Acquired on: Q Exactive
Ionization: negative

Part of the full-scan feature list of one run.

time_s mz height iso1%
1117 284.959 1.3e5 -
1117 182.989 1.2e5 -
1117 294.927 1.2e5 -
1117 100.959 1.0e5 -
1117 84.991 9.5e4 -
1117 395.897 6.7e4 -
1117 439.864 5.9e4 -
1117 347.717 5.5e4 -
1117 367.698 5.4e4 -
1118 315.403 2.2e5 -
1118 334.734 1.4e5 -
1118 268.910 4.9e4 -
1119 162.967 3.8e5 -
1119 188.931 2.7e5 -
1119 294.769 1.7e5 -
1119 720.770 1.5e5 -
1119 83.014 1.4e5 -
1119 85.752 1.2e5 -
1119 698.278 1.2e5 -
1119 246.930 6.5e4 -
1119 131.035 6.2e4 -
1119 283.265 5.2e4 -
1120 527.831 6.5e4 -
1120 817.403 1.5e5 -
1120 335.057 1.0e5 -
1120 401.077 9.0e4 -
1120 354.893 8.7e4 -
1120 412.887 7.5e4 -
1120 81.015 7.2e4 -
1120 438.866 5.0e4 -
1120 269.041 4.3e4 -
1121 229.023 2.3e5 -
1121 295.037 1.3e5 -
1121 228.843 2.0e5 -
1121 189.009 1.9e5 -
1121 123.004 1.6e5 -
1121 401.082 1.4e5 -
1121 294.775 1.0e5 -
1121 105.936 9.5e4 -
1121 76.200 9.3e4 -
1121 400.663 8.8e4 -
1121 306.922 8.7e4 -
1121 478.858 7.8e4 -
1121 645.293 6.8e4 -
1121 409.867 6.5e4 -
1121 227.924 5.8e4 -
1121 368.069 4.9e4 -
1121 268.809 4.2e4 -
1123 162.907 2.3e5 -
1124 122.972 1.8e5 -
1124 229.027 1.6e5 -
1124 122.962 1.6e5 -
1124 334.739 9.7e4 -
1124 697.109 9.3e4 -
1124 417.862 9.2e4 -
1124 146.987 8.4e4 -
1124 295.043 7.4e4 -
1124 145.987 6.0e4 -
1124 364.881 4.8e4 -
1126 162.968 2.9e5 -
1126 719.099 1.5e5 -
1126 233.155 7.6e4 -
1126 336.891 5.4e4 -
1126 337.905 4.6e4 -
1126 229.030 4.1e4 -
1126 399.873 4.1e4 -
1127 188.949 1.6e5 -
1127 266.930 1.1e5 -
1127 232.925 6.2e4 -
1127 118.023 4.1e4 -
1129 122.973 1.3e5 -
1129 122.932 1.1e5 -
1129 188.872 1.0e5 -
1130 123.057 4.5e4 -
1130 390.923 4.3e4 -
1132 189.009 6.6e4 -
1132 101.013 5.3e4 -
1133 200.958 7.8e4 -
1133 800.731 4.5e4 -
1133 137.036 4.1e4 -
1135 726.752 1.8e5 -
1135 746.748 1.4e5 -
1135 163.016 9.2e4 -
1135 139.002 7.7e4 -
1135 587.799 7.5e4 -
1135 123.004 6.7e4 -
1135 461.838 6.4e4 -
1135 195.906 6.0e4 -
1135 143.916 4.6e4 -
1135 724.089 4.5e4 -
1136 408.856 4.1e5 -
1136 567.804 1.2e5 -
1136 194.906 3.5e5 -
1136 522.807 3.4e5 8
1136 355.874 3.3e5 15
1136 375.870 2.6e5 12
1136 562.801 2.3e5 -
1136 779.736 1.9e5 -
1136 673.771 1.8e5 18
1136 640.783 1.7e5 18
1136 620.787 1.5e5 13
1136 946.672 1.4e5 -
1136 799.732 1.1e5 -
1136 162.968 9.5e4 -
1136 843.388 7.2e4 -
1136 885.700 6.4e4 -
1136 162.907 5.4e4 -
1136 272.883 5.1e4 -
1136 500.825 5.1e4 -
1136 100.982 4.7e4 -
1137 628.774 3.0e5 16
1137 668.766 6.9e4 -
1137 575.790 4.4e4 14
1138 840.708 2.5e5 23
1138 117.929 2.3e5 -
1138 734.739 2.1e5 -
1138 693.767 1.9e5 22
1138 681.758 1.1e5 25
1138 754.737 1.1e5 -
1138 648.770 1.0e5 29
1138 114.934 8.4e4 -
1138 701.753 8.4e4 -
1138 787.723 7.0e4 -
1138 409.856 5.0e4 -
1139 139.976 4.7e5 -
1139 363.861 1.5e5 -
1139 856.681 1.4e5 -
1139 750.716 1.1e5 -
1139 636.761 9.3e4 21
1139 118.927 5.3e4 -
1139 356.375 4.2e4 -
1140 644.748 1.6e5 20
1140 284.899 9.5e4 -
1140 383.857 8.3e4 24
1140 656.756 6.9e4 -
1140 595.786 5.9e4 -
1140 469.825 5.2e4 -
1140 684.743 4.4e4 -
1141 578.775 1.2e5 -
1141 689.745 7.6e4 28
1141 962.645 7.1e4 -
1141 664.744 6.8e4 -
1141 326.910 5.8e4 -
1141 477.812 5.7e4 -
1141 603.773 5.7e4 -
1141 709.741 5.6e4 -
1141 392.882 5.3e4 -
1142 538.780 2.4e5 5
1142 286.917 8.4e4 -
1142 611.763 4.9e4 38
1142 472.809 3.1e5 5
1142 180.933 1.2e5 -
1142 424.830 1.2e5 33
1142 872.655 9.5e4 -
1142 288.896 8.9e4 -
1142 766.689 7.5e4 -
1142 697.732 6.9e4 33
1142 391.844 6.7e4 -
1142 371.848 6.3e4 32
1142 619.749 5.2e4 37
1142 599.751 4.8e4 55
1142 342.884 4.5e4 -
1142 672.730 4.4e4 49
1142 591.764 4.3e4 -
1142 485.798 4.2e4 49
1142 204.904 4.1e4 -
1144 660.722 1.2e5 30
1144 594.748 8.4e4 -
1144 652.735 5.5e4 -
1144 488.783 2.3e5 6
1144 782.663 8.0e4 -
1144 904.601 5.8e4 -
1144 607.738 4.2e4 46
1144 493.785 4.2e4 41
1145 440.804 8.3e4 36
1145 532.773 4.3e4 -
1145 668.708 4.3e4 65
1145 448.791 4.9e5 9
1145 554.756 1.9e5 -
1145 220.945 1.1e5 -
1145 368.843 1.1e5 -
1145 200.942 1.0e5 -
1145 676.698 9.2e4 35
1147 570.730 1.4e5 -
1147 692.672 8.3e4 28
1147 610.725 7.1e4 -
1147 129.020 5.8e5 -
1147 382.819 5.7e5 4
1147 161.958 2.7e5 -
1147 140.940 2.4e5 -
1147 504.757 1.8e5 -
1147 304.870 1.3e5 -
1147 180.952 1.1e5 -
1147 814.609 7.0e4 -
1147 798.637 6.0e4 -
1147 506.755 4.7e4 -
1147 456.777 4.4e4 -
1147 282.888 4.1e4 -
1148 626.699 5.7e4 -
1148 588.702 4.9e4 -
1148 586.704 1.4e5 -
1148 708.645 6.3e4 -
1148 302.891 5.3e4 -
1148 548.746 5.2e4 -
1148 830.584 5.0e4 -
1148 156.952 4.4e4 -
1150 522.729 4.8e4 -
1150 398.793 5.1e5 4
1150 464.765 4.2e5 8
1150 520.731 1.4e5 -
1150 602.677 1.2e5 -
1150 724.618 6.0e4 -
1150 846.561 5.8e4 -
1150 196.907 4.3e4 -
1150 318.865 4.3e4 -
1151 480.738 3.6e5 -
1151 564.722 7.9e4 -
1151 604.675 4.7e4 -
1152 482.736 1.2e5 5
1153 442.783 6.8e4 -
1153 620.652 5.0e4 -
1153 117.019 5.5e5 -
1153 322.842 6.1e4 -
1153 862.533 4.8e4 -
1153 112.988 4.8e4 -
1153 740.592 4.6e4 -
1153 460.755 4.3e4 -
1155 129.020 5.6e5 -
1155 580.696 1.0e5 -
1155 196.926 6.8e4 -
1155 116.964 6.2e4 -
1155 96.989 4.6e4 -
1156 414.767 4.0e5 5
1156 278.852 4.0e5 -
1156 420.801 1.0e5 -
1156 360.798 2.9e5 -
1156 320.844 2.9e5 5
1156 119.002 2.5e5 -
1156 298.862 1.5e5 -
1156 260.906 1.0e5 -
1156 618.654 9.2e4 -
1156 240.858 8.0e4 -
1156 216.916 7.6e4 -
1156 158.970 4.9e4 -
1156 538.702 4.7e4 -
1158 162.948 2.1e5 -
1158 74.968 1.8e5 -
1158 97.984 1.8e5 -
1158 177.932 1.6e5 -
1158 237.865 1.3e5 -
1158 596.670 1.1e5 -
1158 536.704 9.9e4 -
1158 756.568 4.2e4 -
1158 293.832 4.1e4 -
1159 294.826 3.2e5 -
1159 552.678 5.8e4 -
1159 141.974 1.9e5 -
1159 430.741 1.8e5 -
1159 98.949 7.6e4 -
1159 636.625 4.9e4 -
1159 116.963 4.5e4 -
1160 512.686 1.2e5 -
1161 336.818 5.6e5 4
1161 374.774 5.4e5 4
1161 496.712 2.6e5 6
1161 436.775 1.8e5 -
1161 458.757 1.1e5 -
1161 634.627 8.7e4 -
1161 514.684 8.1e4 -
1161 432.739 7.8e4 -
1161 612.646 5.2e4 -
1161 210.882 5.0e4 -
1161 598.668 4.8e4 -
1161 116.926 4.4e4 -
1161 878.507 4.1e4 -
1161 536.730 4.1e4 -
1162 474.731 1.0e5 -
1162 438.773 5.8e4 -
1162 476.729 4.4e4 -
1165 121.030 1.6e5 -
1165 114.980 5.9e4 -
1167 99.009 5.2e5 -
1167 134.047 4.6e4 -
1170 116.929 5.7e5 -
1175 244.906 1.3e5 -
1175 188.940 9.8e4 -
1178 100.986 5.4e5 -
1178 99.009 4.3e5 -
1186 228.932 5.3e4 -
1186 586.704 4.1e4 -
1189 117.929 1.8e5 -
1192 99.009 4.3e5 -
1192 94.993 2.7e5 -
